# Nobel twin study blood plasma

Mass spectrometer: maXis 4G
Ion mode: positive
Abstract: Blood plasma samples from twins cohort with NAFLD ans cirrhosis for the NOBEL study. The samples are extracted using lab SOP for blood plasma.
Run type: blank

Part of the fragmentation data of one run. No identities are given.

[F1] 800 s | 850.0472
81.0720/6; 125.0323/5; 210.9595/7; 230.9296/5; 289.0813/6; 311.1538/6; 393.7899/5; 406.8485/5; 450.6802/5; 451.9415/6; 490.7726/5; 515.7294/5; 654.4092/6; 690.2471/5; 758.2501/5; 807.9997/100; 809.0046/12; 850.0447/12

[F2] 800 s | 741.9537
138.0615/24; 144.0657/38; 166.0564/17; 181.1175/17; 186.0789/39; 187.0856/17; 204.0876/64; 240.0050/17; 264.2697/100; 290.0952/22; 308.0973/19; 467.3211/17; 624.5296/16; 628.1620/19; 630.6266/15; 631.6082/22; 674.2880/16; 697.2435/19

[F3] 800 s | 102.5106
79.0191/28; 88.0241/100; 97.0294/44

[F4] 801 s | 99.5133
76.9998/5; 77.9993/6; 78.9997/24; 79.9958/5; 82.9965/4; 87.0055/13; 87.0828/4; 88.0056/25; 88.0229/11; 90.0023/4; 90.9486/8; 96.0099/27; 97.0101/100; 97.0309/5; 98.0079/8

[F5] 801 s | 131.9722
80.9210/4; 85.9460/7; 89.0012/4; 89.9072/7; 90.0014/4; 90.9037/10; 97.0131/11; 98.0072/13; 98.9985/4; 103.9556/14; 106.0179/10; 107.9434/5; 109.0161/4; 118.9420/8; 120.0258/6; 121.0253/4; 121.9675/100; 123.9643/4

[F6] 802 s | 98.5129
76.9405/3; 78.0005/20; 79.0006/5; 79.0185/10; 82.9991/6; 86.0105/4; 86.9784/4; 87.0052/100; 87.0692/4; 88.0036/32; 88.0227/38; 93.0039/4; 95.0313/4; 96.0105/96; 97.0106/66

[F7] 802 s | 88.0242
78.0031/28; 86.0084/100

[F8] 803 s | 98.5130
77.9981/13; 78.9955/3; 87.0048/100; 88.0037/12; 89.9640/3; 90.0059/3; 95.0122/3; 96.0105/84; 97.0101/32

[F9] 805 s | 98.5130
78.0013/5; 78.9999/6; 86.0070/5; 87.0053/89; 88.0044/7; 88.0248/8; 96.0104/100; 97.0102/32

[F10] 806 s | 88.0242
77.0037/43; 77.9995/100; 79.0022/11; 86.0067/89

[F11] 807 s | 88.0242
77.0012/19; 78.0000/34; 81.9368/15; 82.9986/40; 85.0076/31; 86.0074/100

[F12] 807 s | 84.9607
84.0441/6; 84.9604/100; 85.0426/4; 85.0627/4

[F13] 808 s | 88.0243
77.0002/37; 78.0003/100; 81.9381/12; 85.0089/18; 86.0069/84; 88.0206/17

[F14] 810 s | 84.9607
82.4766/5; 84.9606/100

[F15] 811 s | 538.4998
214.9179/20; 227.9233/14; 247.9304/19; 248.9200/12; 250.9334/14; 404.4845/19; 430.3340/11; 453.9473/18; 468.8600/14; 473.2639/15; 474.1188/12; 490.4343/12; 497.1923/11; 498.4895/100; 498.9968/12; 502.2872/11; 507.4964/94; 507.9950/35

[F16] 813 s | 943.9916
204.0282/19; 212.9632/15; 246.0872/12; 314.8696/13; 330.8953/16; 384.2755/12; 576.0580/16; 633.6705/13; 689.9619/13; 695.2064/13; 729.0670/14; 729.5814/12; 751.8690/14; 763.0878/18; 763.2910/15; 779.8914/15; 833.5953/15; 943.9951/100

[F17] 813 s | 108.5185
78.0000/11; 86.0067/15; 86.9134/3; 87.0055/100; 95.0135/13; 96.0102/56; 98.0133/9; 99.9493/6; 104.0398/4; 105.0153/8; 106.0309/3

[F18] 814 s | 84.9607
84.9609/100

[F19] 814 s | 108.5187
77.0020/7; 77.9998/11; 86.0069/33; 87.0048/100; 95.0124/17; 95.0317/5; 96.0101/41; 97.0250/3; 104.0186/4; 105.0158/6; 107.0170/7

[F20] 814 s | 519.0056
122.0477/21; 222.9415/18; 230.9494/18; 274.9459/19; 320.9249/24; 343.2441/18; 363.8375/24; 427.3189/20; 429.3684/19; 442.4857/18; 454.8033/24; 458.2969/21; 464.2639/22; 470.7526/18; 471.8816/21; 498.4889/74; 507.5006/100; 507.9969/22

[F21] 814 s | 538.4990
151.0093/14; 246.9201/19; 262.9349/13; 321.9330/32; 379.2157/14; 395.4779/28; 424.4856/14; 433.9371/19; 443.2826/16; 452.4897/13; 470.4179/13; 477.8607/18; 498.4941/86; 498.9947/14; 507.4944/100; 508.0031/39; 518.9971/17; 522.4501/15

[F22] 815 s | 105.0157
79.0112/4; 81.0149/21; 83.9757/8; 90.0199/100; 95.0194/12; 97.0107/18; 99.0268/75; 100.0271/11; 102.0272/11; 103.0065/11

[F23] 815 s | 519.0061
89.0586/19; 205.0166/21; 214.9146/17; 215.9220/22; 250.9073/18; 284.8322/18; 324.2807/19; 344.7828/18; 433.9366/24; 439.2623/25; 451.9272/18; 469.4904/19; 469.9096/24; 498.4897/100; 498.9907/31; 503.2429/20; 507.4970/46; 507.9978/18

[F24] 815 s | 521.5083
188.9159/10; 190.9854/11; 229.9221/15; 248.9107/14; 290.7917/13; 312.3412/10; 312.9416/11; 363.7944/11; 391.2971/10; 426.4054/13; 428.2495/9; 447.4045/12; 451.4853/10; 454.8041/13; 498.4934/68; 498.9971/35; 499.4986/10; 507.4953/100

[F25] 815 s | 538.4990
229.9234/22; 248.9191/10; 334.3558/11; 409.2815/10; 409.8627/13; 413.9068/14; 427.9070/11; 441.3059/11; 454.9447/10; 460.0801/10; 480.4886/14; 489.4850/19; 498.4863/57; 498.9861/10; 505.3941/12; 507.4975/100; 507.9951/24; 516.5020/11

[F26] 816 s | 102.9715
79.0190/36; 88.0243/100; 97.0295/58

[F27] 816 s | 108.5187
77.9985/9; 86.0078/32; 87.0048/100; 93.0148/3; 94.0227/3; 94.9898/4; 95.0135/24; 95.0293/5; 96.0104/63; 97.0280/4; 98.0246/4; 99.9466/6; 104.0209/7; 105.0162/8; 106.0264/3

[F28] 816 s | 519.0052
206.9316/22; 232.9256/17; 234.9585/16; 264.9552/15; 314.2571/16; 327.9119/19; 337.8443/16; 381.0034/14; 395.4856/17; 425.3104/15; 433.9290/17; 478.7131/17; 480.4745/21; 498.4904/90; 498.9849/16; 502.0081/15; 507.4974/100; 516.5008/19

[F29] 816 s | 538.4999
150.9689/10; 208.9593/6; 232.9275/7; 238.9508/11; 242.9090/7; 342.9216/15; 446.3357/7; 451.4881/8; 454.9400/7; 498.4522/7; 498.4943/54; 498.9874/7; 507.4978/100; 507.9572/14; 507.9966/19; 508.4828/10; 516.5035/8; 519.0079/9

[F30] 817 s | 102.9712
79.0190/35; 88.0242/100; 97.0295/65
